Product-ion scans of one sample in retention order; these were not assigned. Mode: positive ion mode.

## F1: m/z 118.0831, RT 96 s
118.1252 [1172]
118.0865 [9999]
118.0358 [2883]
117.0721 [277]

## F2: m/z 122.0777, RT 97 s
122.0812 [9999]
104.0666 [1002]
103.9701 [525]
103.1341 [105]
97.0293 [729]
91.9589 [175]
88.0221 [1465]
87.9961 [624]
85.9628 [449]
84.9590 [582]

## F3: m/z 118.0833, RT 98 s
118.0862 [9999]
98.0835 [1366]

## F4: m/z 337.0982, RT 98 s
335.2208 [4607]
334.9289 [5843]
307.1681 [8311]
289.8924 [7865]
274.8832 [9999]
272.8818 [8539]
260.9587 [9436]
189.0396 [9325]

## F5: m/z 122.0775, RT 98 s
122.0784 [9999]
120.0264 [1041]
104.9986 [781]
104.0695 [3086]
97.0261 [2015]
88.0206 [2844]
85.9603 [685]
84.9615 [1003]

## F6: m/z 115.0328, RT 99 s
115.0364 [9999]
97.9915 [4579]
97.0304 [4394]

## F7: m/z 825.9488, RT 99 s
695.9589 [9999]
641.6270 [6029]
611.7963 [5590]
581.9763 [5000]
540.7910 [5000]
469.9249 [8235]
337.8933 [4560]
250.8941 [5367]
155.9810 [8163]
155.0019 [6691]

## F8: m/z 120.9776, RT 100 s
120.9790 [2522]
104.0679 [2822]
102.9676 [9999]
102.0314 [2683]
97.0275 [2064]
84.9585 [8529]

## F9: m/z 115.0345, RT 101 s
115.0364 [9999]
98.0578 [5000]
96.9915 [3408]
88.0734 [4091]

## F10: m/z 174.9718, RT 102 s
156.9611 [9999]
130.0402 [8070]
116.9747 [2368]

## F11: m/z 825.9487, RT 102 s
825.9581 [9999]
755.1285 [955]
693.9437 [1871]
674.0013 [995]
581.9298 [1204]
559.9529 [1296]
449.7371 [1073]
265.8988 [1348]
263.9129 [1544]
245.8936 [1701]

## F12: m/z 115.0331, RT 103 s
115.0353 [9999]
97.0110 [2157]

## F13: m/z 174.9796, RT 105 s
174.9822 [9999]
158.0026 [1290]
151.9867 [1274]
150.0467 [1705]
149.0102 [983]
124.9992 [1981]
106.9907 [1521]

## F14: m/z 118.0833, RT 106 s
118.0858 [9999]
100.9981 [1133]

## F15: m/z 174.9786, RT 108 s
158.9756 [3646]
158.0070 [1775]
156.9785 [9999]
156.9572 [2055]
138.9603 [4485]
132.0419 [7756]
115.0363 [8878]
100.0366 [5514]

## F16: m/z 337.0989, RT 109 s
337.1031 [9999]
319.2763 [1697]
295.1042 [456]
263.0094 [1063]
249.9329 [3545]
240.0540 [1999]
239.9973 [2253]
178.9959 [456]

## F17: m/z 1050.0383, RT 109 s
1024.0015 [856]
912.5564 [1094]
851.2192 [983]
762.6806 [919]
759.6808 [1030]
735.8787 [1046]
704.8137 [998]
622.0240 [1188]
130.0614 [1537]
129.0524 [9999]

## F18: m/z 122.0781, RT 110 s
122.0818 [9999]
105.0465 [284]
105.0256 [869]
104.0738 [410]
90.9286 [301]
88.0199 [601]
79.0163 [984]

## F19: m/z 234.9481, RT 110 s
234.9490 [9999]
230.9109 [712]
230.7501 [3161]
217.0982 [712]
216.9417 [1897]
211.9601 [514]
162.9991 [1542]
115.0738 [2568]

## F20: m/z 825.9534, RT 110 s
825.9610 [9999]
630.7626 [914]
622.7155 [1106]
579.9487 [1219]
562.5369 [1252]
470.9119 [1185]
469.9063 [801]
449.9208 [1174]
376.8111 [812]
358.9037 [812]

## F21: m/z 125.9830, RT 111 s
108.9875 [3513]
99.0033 [9999]
89.9375 [2668]

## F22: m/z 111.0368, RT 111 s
108.0173 [8349]
99.0174 [9999]
97.0270 [3217]
79.0171 [5390]

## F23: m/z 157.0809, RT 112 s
120.9787 [8446]
112.0269 [9999]
102.9677 [2523]
95.9849 [8249]
84.9584 [8446]

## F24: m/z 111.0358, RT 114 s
99.0093 [2676]
87.0061 [3718]
79.0159 [9999]

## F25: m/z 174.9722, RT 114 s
157.9973 [9872]
156.9608 [9999]
115.0351 [6327]

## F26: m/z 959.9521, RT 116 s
959.9606 [9999]
957.9816 [1745]
927.2495 [732]
923.0446 [525]
825.2068 [842]
713.6980 [867]
710.7272 [1135]
598.7933 [610]

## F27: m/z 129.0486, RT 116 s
129.0489 [9999]
128.0239 [2408]

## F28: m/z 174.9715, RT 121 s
158.0012 [9999]
156.9747 [5275]
155.9934 [3404]
116.0794 [3404]
115.0473 [1064]
106.9873 [4084]
83.0197 [4041]

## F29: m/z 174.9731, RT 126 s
171.9815 [9999]
164.0661 [6624]
156.9884 [8988]
156.9651 [8514]
131.0889 [6962]
126.9713 [6218]
115.0343 [5676]

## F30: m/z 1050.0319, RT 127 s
1006.8292 [871]
944.0034 [944]
897.7648 [787]
841.7767 [774]
766.1643 [1041]
714.7805 [787]
622.0500 [835]
547.5255 [932]
130.0585 [1199]
129.0527 [9999]

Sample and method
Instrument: maXis
Method: C18 reverse phase, ESI positive, maXis
Run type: pooled QC
Dataset: Shiseido skin samples
MassIVE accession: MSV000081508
